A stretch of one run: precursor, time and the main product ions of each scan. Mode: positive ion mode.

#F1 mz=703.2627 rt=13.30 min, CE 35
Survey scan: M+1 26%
n;m/z;Int.
1;525.263;100

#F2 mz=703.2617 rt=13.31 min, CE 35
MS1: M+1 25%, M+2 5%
n;m/z;Int.
1;420.393;100
2;492.165;94
3;513.360;77
4;685.615;39

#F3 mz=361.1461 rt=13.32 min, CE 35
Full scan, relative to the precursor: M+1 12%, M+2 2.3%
n;m/z;Int.
1;127.022;5
2;144.973;4
3;162.975;3
4;181.005;8
5;197.990;2
6;199.132;4
7;229.126;3
8;258.865;5
9;288.295;3
10;288.985;17
11;289.970;2
12;307.050;11
13;323.203;2
14;324.309;22
15;324.932;100
16;325.913;9
17;342.143;5
18;342.893;89
19;343.984;6

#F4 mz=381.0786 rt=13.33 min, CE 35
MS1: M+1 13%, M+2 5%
n;m/z;Int.
1;200.984;100
2;219.099;99
3;263.024;3
4;267.303;2
5;302.207;2
6;321.091;11
7;362.891;3

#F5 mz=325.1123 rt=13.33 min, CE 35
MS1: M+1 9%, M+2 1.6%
n;m/z;Int.
1;127.052;7
2;145.004;9
3;162.934;15
4;212.169;4
5;247.204;2
6;253.181;4
7;258.956;7
8;268.173;100
9;269.281;23
10;271.004;17
11;288.207;7
12;288.979;47
13;307.117;6

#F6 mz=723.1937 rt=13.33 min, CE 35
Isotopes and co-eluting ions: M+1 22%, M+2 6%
n;m/z;Int.
1;380.907;69
2;664.664;100

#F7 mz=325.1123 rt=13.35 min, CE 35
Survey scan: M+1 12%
n;m/z;Int.
1;126.960;4
2;144.980;6
3;162.936;11
4;212.153;4
5;252.978;4
6;258.838;4
7;268.221;100
8;269.270;20
9;271.079;14
10;288.279;8
11;288.937;33
12;307.271;4

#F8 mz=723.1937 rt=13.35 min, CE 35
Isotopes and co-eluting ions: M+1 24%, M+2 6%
n;m/z;Int.
1;338.574;86
2;561.130;100

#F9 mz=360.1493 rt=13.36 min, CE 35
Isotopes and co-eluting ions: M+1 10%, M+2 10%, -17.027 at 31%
n;m/z;Int.
1;126.974;7
2;144.979;5
3;163.016;5
4;180.025;3
5;197.944;6
6;258.960;5
7;276.831;6
8;288.948;24
9;307.128;10
10;323.120;3
11;324.206;19
12;324.876;100
13;339.776;3
14;341.361;10
15;342.279;17
16;343.005;68

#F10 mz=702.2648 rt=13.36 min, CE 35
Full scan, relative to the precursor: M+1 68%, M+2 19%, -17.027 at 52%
n;m/z;Int.
1;433.641;100
2;643.751;35
3;655.987;51

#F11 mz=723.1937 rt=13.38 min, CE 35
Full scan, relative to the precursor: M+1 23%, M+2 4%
n;m/z;Int.
1;550.787;100

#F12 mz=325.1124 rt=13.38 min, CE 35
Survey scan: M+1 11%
n;m/z;Int.
1;127.074;4
2;145.013;5
3;163.024;7
4;212.162;4
5;253.173;2
6;259.067;4
7;268.178;100
8;269.239;19
9;270.991;11
10;288.858;30
11;307.197;3

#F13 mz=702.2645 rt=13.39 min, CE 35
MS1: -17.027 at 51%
n;m/z;Int.
1;513.435;100
2;525.414;50
3;589.208;49
4;685.465;56

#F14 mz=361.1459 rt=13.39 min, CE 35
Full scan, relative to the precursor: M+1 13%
n;m/z;Int.
1;127.045;4
2;145.004;4
3;162.975;7
4;180.093;3
5;181.006;3
6;198.044;2
7;199.135;5
8;229.212;3
9;247.033;3
10;258.214;2
11;259.031;3
12;273.242;3
13;275.880;2
14;276.850;7
15;288.886;18
16;290.050;2
17;306.897;12
18;324.150;16
19;324.909;100
20;325.948;10
21;342.329;23
22;342.967;73
23;343.980;5

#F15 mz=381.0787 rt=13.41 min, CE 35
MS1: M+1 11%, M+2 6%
n;m/z;Int.
1;201.058;100
2;210.169;2
3;219.070;90
4;265.142;11
5;316.817;2
6;321.040;7
7;335.065;2
8;337.312;2
9;345.280;5
10;350.725;2
11;363.063;20

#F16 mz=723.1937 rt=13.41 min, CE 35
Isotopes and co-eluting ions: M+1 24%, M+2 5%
n;m/z;Int.
1;499.907;48
2;661.228;79
3;663.904;100

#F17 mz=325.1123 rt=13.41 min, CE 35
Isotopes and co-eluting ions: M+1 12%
n;m/z;Int.
1;127.035;2
2;145.000;4
3;162.966;5
4;212.116;3
5;253.048;3
6;258.819;3
7;268.206;100
8;269.289;18
9;271.038;7
10;288.303;4
11;288.961;20
12;307.057;3

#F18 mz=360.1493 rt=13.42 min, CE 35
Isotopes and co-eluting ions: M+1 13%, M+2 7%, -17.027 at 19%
n;m/z;Int.
1;127.076;3
2;144.814;5
3;162.920;5
4;180.043;9
5;198.041;5
6;259.114;6
7;276.757;7
8;288.972;19
9;306.104;4
10;306.947;14
11;324.096;23
12;324.951;100
13;341.326;8
14;342.304;10
15;342.910;65

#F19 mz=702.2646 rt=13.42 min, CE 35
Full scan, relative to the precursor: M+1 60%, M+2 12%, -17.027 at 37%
n;m/z;Int.
1;701.766;100

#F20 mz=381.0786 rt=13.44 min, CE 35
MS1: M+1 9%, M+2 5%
n;m/z;Int.
1;157.165;3
2;193.127;4
3;200.985;72
4;215.227;4
5;219.079;100
6;233.036;3
7;247.205;7
8;261.098;6
9;265.212;22
10;284.121;5
11;300.161;3
12;303.108;4
13;315.144;2
14;317.291;2
15;318.294;5
16;320.859;17
17;344.922;8
18;348.117;5
19;349.066;2
20;350.220;2
21;363.155;23

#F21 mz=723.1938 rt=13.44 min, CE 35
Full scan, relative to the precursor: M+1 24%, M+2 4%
n;m/z;Int.
1;349.418;42
2;430.311;33
3;705.238;100

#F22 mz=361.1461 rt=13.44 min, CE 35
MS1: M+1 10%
n;m/z;Int.
1;126.996;6
2;144.900;4
3;162.933;6
4;180.020;3
5;181.037;6
6;199.134;6
7;258.918;5
8;273.067;2
9;276.132;3
10;277.007;6
11;289.087;18
12;290.025;3
13;306.932;15
14;323.241;2
15;324.296;19
16;324.982;100
17;326.123;8
18;342.274;21
19;342.988;75
20;343.956;7

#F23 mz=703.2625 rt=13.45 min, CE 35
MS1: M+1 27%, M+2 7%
n;m/z;Int.
1;223.176;11
2;396.780;29
3;430.949;20
4;499.386;26
5;513.413;100
6;523.016;32
7;541.310;6
8;641.769;9

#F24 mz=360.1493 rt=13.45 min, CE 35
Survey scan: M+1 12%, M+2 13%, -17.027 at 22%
n;m/z;Int.
1;127.034;8
2;144.984;5
3;163.013;9
4;180.032;8
5;198.030;5
6;258.765;8
7;276.825;6
8;288.899;20
9;306.906;15
10;324.392;51
11;325.086;100
12;341.763;8
13;342.906;85

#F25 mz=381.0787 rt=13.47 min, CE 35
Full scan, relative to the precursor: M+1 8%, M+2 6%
n;m/z;Int.
1;200.982;84
2;206.864;2
3;219.118;100
4;247.107;3
5;257.178;3
6;264.178;3
7;265.248;29
8;273.104;6
9;291.172;3
10;321.046;6
11;335.119;3
12;345.243;3
13;349.047;3
14;362.162;4
15;363.192;23

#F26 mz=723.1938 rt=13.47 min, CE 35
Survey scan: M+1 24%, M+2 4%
n;m/z;Int.
1;441.006;81
2;500.998;85
3;535.459;74
4;593.380;100

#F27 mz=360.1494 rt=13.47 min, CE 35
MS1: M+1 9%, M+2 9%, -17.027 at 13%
n;m/z;Int.
1;126.990;6
2;145.014;4
3;163.016;6
4;180.090;6
5;198.108;8
6;259.041;4
7;275.994;2
8;276.798;6
9;288.340;3
10;288.993;17
11;306.309;5
12;306.948;11
13;324.339;29
14;324.957;100
15;341.704;10
16;342.919;77

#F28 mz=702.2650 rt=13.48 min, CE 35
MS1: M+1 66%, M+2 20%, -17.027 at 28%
n;m/z;Int.
1;205.156;100
2;455.637;24
3;643.757;53
4;683.459;54

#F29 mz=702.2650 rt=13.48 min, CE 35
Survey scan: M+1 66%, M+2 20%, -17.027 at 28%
n;m/z;Int.
1;499.229;16
2;513.338;100
3;541.012;12
4;544.526;11

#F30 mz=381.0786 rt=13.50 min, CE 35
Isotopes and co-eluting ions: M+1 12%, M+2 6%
n;m/z;Int.
1;134.880;2
2;161.010;3
3;201.010;100
4;219.041;94
5;229.266;2
6;260.810;3
7;264.159;5
8;265.241;18
9;286.962;6
10;305.137;2
11;321.058;25
12;330.974;3
13;349.191;2
14;361.963;3
15;363.123;23

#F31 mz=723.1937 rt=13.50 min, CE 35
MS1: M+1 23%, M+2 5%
n;m/z;Int.
1;327.223;24
2;381.317;100
3;459.534;56
4;462.420;22
5;529.297;68
6;594.252;31
7;687.532;53

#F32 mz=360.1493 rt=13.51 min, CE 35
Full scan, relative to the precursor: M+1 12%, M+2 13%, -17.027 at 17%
n;m/z;Int.
1;127.006;6
2;144.858;4
3;162.900;7
4;180.112;7
5;198.102;5
6;259.139;2
7;276.135;3
8;276.827;5
9;288.216;3
10;289.029;21
11;305.897;3
12;306.953;13
13;323.029;2
14;324.303;20
15;324.918;100
16;341.809;8
17;342.897;71

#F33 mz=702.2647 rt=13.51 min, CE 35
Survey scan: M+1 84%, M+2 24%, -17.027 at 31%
n;m/z;Int.
1;316.884;8
2;359.237;9
3;447.080;31
4;477.088;5
5;513.132;100
6;523.378;5
7;527.195;8
8;537.253;6
9;541.350;9
10;583.003;6
11;683.975;12

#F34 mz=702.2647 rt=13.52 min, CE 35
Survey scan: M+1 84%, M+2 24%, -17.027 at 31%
n;m/z;Int.
1;423.377;95
2;498.307;54
3;539.194;63
4;540.512;73
5;563.235;100
6;612.124;86
7;665.204;58

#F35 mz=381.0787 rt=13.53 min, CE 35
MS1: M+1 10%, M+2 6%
n;m/z;Int.
1;201.042;100
2;214.790;2
3;219.108;94
4;229.043;5
5;241.022;3
6;265.211;3
7;291.097;2
8;303.108;2
9;305.159;2
10;321.046;13
11;333.258;4
12;348.963;7
13;363.036;29

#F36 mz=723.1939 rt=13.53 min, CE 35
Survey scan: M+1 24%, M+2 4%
n;m/z;Int.
1;381.044;53
2;441.003;100
3;458.434;45
4;500.871;94
5;545.131;36
6;588.827;52
7;590.299;58

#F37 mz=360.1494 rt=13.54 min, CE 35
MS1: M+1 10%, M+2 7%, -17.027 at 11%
n;m/z;Int.
1;127.065;5
2;144.961;4
3;162.949;10
4;180.109;7
5;198.036;7
6;258.314;2
7;258.958;3
8;276.748;7
9;289.095;18
10;306.308;3
11;306.910;14
12;324.125;25
13;324.933;100
14;341.341;4
15;342.810;84

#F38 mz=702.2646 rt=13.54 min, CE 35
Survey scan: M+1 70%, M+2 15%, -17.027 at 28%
n;m/z;Int.
1;287.016;100

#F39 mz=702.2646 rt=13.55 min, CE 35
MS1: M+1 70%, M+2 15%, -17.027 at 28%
n;m/z;Int.
1;318.784;32
2;470.453;35
3;504.917;27
4;512.786;13
5;513.451;70
6;579.328;33
7;613.479;43
8;685.244;100

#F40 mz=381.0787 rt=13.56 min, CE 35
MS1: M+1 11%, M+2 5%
n;m/z;Int.
1;201.065;100
2;219.012;100
3;232.919;2
4;260.986;12
5;265.263;18
6;290.340;18
7;291.059;2
8;303.259;4
9;315.200;5
10;317.331;3
11;321.090;24
12;335.299;7
13;349.066;5
14;353.370;2
15;362.091;4
16;363.058;51

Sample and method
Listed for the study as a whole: Petroselinum crispum, blank sample
Instrument: LTQ-FT (Thermo Fisher Scientific)
Sample: organism: Petroselinum crispum; tissue: root; cultivar: Paramount
Project: LC-MS analysis of parsley
Accession: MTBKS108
